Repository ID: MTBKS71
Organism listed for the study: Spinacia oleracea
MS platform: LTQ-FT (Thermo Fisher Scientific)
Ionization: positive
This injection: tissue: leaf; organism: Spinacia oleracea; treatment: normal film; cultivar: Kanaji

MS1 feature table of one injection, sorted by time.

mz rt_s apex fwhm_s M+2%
1228.873 2478 1.5e4 15 -
309.998 2478 1.5e4 29 -
789.765 2478 1.5e4 17 -
460.693 2478 1.3e4 27 -
425.264 2478 9.1e3 10 -
614.292 2478 8.1e3 17 -
1069.079 2478 8.0e3 19 -
552.863 2478 7.4e3 15 -
368.564 2478 7.0e3 27 -
553.279 2480 2.2e4 19 -
1105.686 2480 1.1e4 6 -
425.276 2480 1.0e4 17 -
502.599 2480 1.0e4 12 -
394.904 2480 8.3e3 13 -
1067.572 2482 1.8e4 21 -
308.001 2482 1.5e4 17 -
425.255 2484 1.0e4 26 -
921.362 2484 9.1e3 18 -
236.184 2486 1.8e4 14 -
552.826 2486 1.3e4 14 -
1105.621 2486 9.2e3 18 -
691.020 2488 1.1e4 18 -
614.240 2488 1.0e4 16 -
309.998 2490 1.4e4 12 -
552.818 2492 8.8e3 22 -
394.873 2492 6.8e3 13 -
502.563 2492 6.8e3 14 -
194.475 2496 9.3e3 9 -
599.411 2498 2.2e4 11 -
291.707 2498 1.3e4 9 -
614.254 2500 1.2e4 13 -
552.831 2500 1.1e4 13 -
425.258 2500 7.8e3 23 -
633.417 2500 7.0e3 15 -
519.354 2511 1.3e4 14 -
703.389 2511 8.8e3 12 -
663.397 2511 7.8e3 10 -
719.363 2511 6.9e3 12 -
425.263 2511 6.8e3 25 -
552.840 2513 1.1e4 23 -
921.388 2513 8.5e3 40 -
1289.682 2513 7.7e3 10 -
308.001 2518 1.5e4 31 -
691.062 2520 1.1e4 14 -
614.280 2520 1.0e4 10 -
552.855 2520 8.7e3 10 -
350.117 2522 1.9e4 22 -
394.896 2522 7.1e3 22 -
309.998 2523 1.4e4 33 -
541.282 2525 1.9e4 26 -
691.048 2525 1.5e4 36 -
614.267 2525 1.3e4 41 -
789.766 2525 1.1e4 32 -
552.846 2525 1.1e4 33 -
1382.049 2525 8.5e3 34 -
552.838 2527 1.2e4 23 -
460.701 2527 8.1e3 42 -
502.581 2529 8.2e3 61 -
425.264 2531 9.7e3 19 -
812.417 2531 9.2e3 14 -
502.589 2531 7.4e3 34 -
425.268 2531 7.2e3 51 -
381.036 2533 9.2e3 100 -
308.001 2535 1.4e4 8 -
504.310 2535 1.3e4 12 -
551.353 2539 1.5e4 189 -
541.282 2541 2.1e4 29 -
552.818 2541 9.9e3 22 -
394.875 2541 9.2e3 16 -
425.249 2541 8.6e3 10 -
357.276 2541 6.8e3 68 -
716.560 2545 2.3e4 99 -
308.001 2547 1.5e4 12 -
309.998 2547 1.3e4 22 -
714.531 2547 1.1e4 95 -
483.273 2549 2.2e4 27 -
614.239 2549 1.0e4 14 -
236.184 2551 1.9e4 16 -
810.889 2553 1.1e4 205 -
691.057 2553 9.9e3 13 -
552.848 2553 8.1e3 8 -
425.243 2555 7.7e3 23 -
236.184 2557 1.9e4 26 -
308.001 2557 1.6e4 9 -
541.616 2557 7.8e3 26 -
552.837 2559 1.1e4 45 -
394.887 2559 1.1e4 35 -
425.263 2559 1.1e4 39 -
460.703 2559 9.7e3 13 -
502.586 2559 8.4e3 9 -
368.564 2559 7.0e3 17 -
454.302 2560 1.5e4 9 70
1037.062 2560 1.2e4 17 -
1360.870 2562 2.6e4 11 32
936.561 2562 1.6e4 15 -
227.149 2562 1.6e4 11 -
691.029 2562 1.5e4 17 -
1062.570 2562 1.3e4 15 21
789.748 2562 1.2e4 17 -
552.827 2562 1.1e4 19 -
